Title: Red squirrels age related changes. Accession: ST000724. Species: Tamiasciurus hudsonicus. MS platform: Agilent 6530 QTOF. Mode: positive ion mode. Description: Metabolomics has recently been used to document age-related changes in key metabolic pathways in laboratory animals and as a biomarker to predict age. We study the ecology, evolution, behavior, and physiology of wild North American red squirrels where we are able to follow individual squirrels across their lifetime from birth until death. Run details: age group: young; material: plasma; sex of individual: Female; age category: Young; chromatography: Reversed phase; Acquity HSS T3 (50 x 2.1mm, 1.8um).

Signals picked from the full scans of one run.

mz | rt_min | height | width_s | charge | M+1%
791.049 | 24.58 | 4.6e3 | 5 | 2 | 77
826.044 | 24.58 | 2.3e3 | 3 | 1 | 61
420.757 | 24.59 | 8.8e3 | 6 | 2 | 59
815.558 | 24.59 | 4.4e3 | 12 | 2 | 105
419.756 | 24.60 | 6.5e3 | 6 | - | -
421.757 | 24.60 | 4.5e3 | 6 | 2 | 46
502.334 | 24.60 | 2.3e3 | 5 | - | -
403.781 | 24.60 | 2.2e3 | 7 | 2 | 69
812.545 | 24.61 | 1.3e4 | 4 | 2 | 88
805.058 | 24.61 | 6.0e3 | 5 | - | -
433.268 | 24.61 | 5.4e3 | 6 | 2 | 50
812.047 | 24.61 | 3.9e3 | 3 | - | -
825.553 | 24.61 | 3.8e3 | 7 | 2 | 52
677.927 | 24.61 | 2.6e3 | 5 | - | -
742.540 | 24.62 | 9.5e3 | 5 | 1 | 51
868.537 | 24.62 | 7.7e3 | 8 | 1 | 52
837.550 | 24.62 | 4.5e3 | 7 | 2 | 81
764.524 | 24.62 | 4.2e3 | 5 | 1 | 53
822.546 | 24.62 | 2.7e3 | 6 | - | -
413.770 | 24.62 | 2.5e3 | 7 | - | -
805.209 | 24.62 | 2.4e3 | 3 | - | -
846.539 | 24.62 | 2.2e3 | 9 | 2 | 83
678.437 | 24.62 | 2.1e3 | 5 | - | -
838.550 | 24.62 | 3.2e3 | 4 | - | -
859.538 | 24.62 | 2.6e3 | 8 | 1 | 75
319.197 | 24.62 | 2.4e3 | 7 | - | -
615.271 | 24.62 | 2.2e3 | 10 | - | -
886.514 | 24.63 | 7.1e3 | 9 | 1 | 50
874.554 | 24.64 | 8.1e3 | 9 | 1 | 60
858.521 | 24.64 | 2.9e3 | 8 | - | -
842.545 | 24.64 | 2.3e3 | 6 | - | -
864.527 | 24.65 | 1.2e4 | 6 | 1 | 51
925.512 | 24.65 | 5.5e3 | 11 | 1 | 64
876.507 | 24.65 | 3.8e3 | 7 | 1 | 56
878.491 | 24.66 | 3.1e3 | 7 | - | -
603.298 | 24.66 | 2.6e3 | 4 | 1 | 49
822.560 | 24.66 | 2.4e3 | 3 | - | -
777.068 | 24.66 | 2.4e3 | 4 | 2 | 121
385.281 | 24.67 | 7.0e3 | 4 | 2 | 54
780.068 | 24.67 | 2.2e3 | 4 | 1 | 66
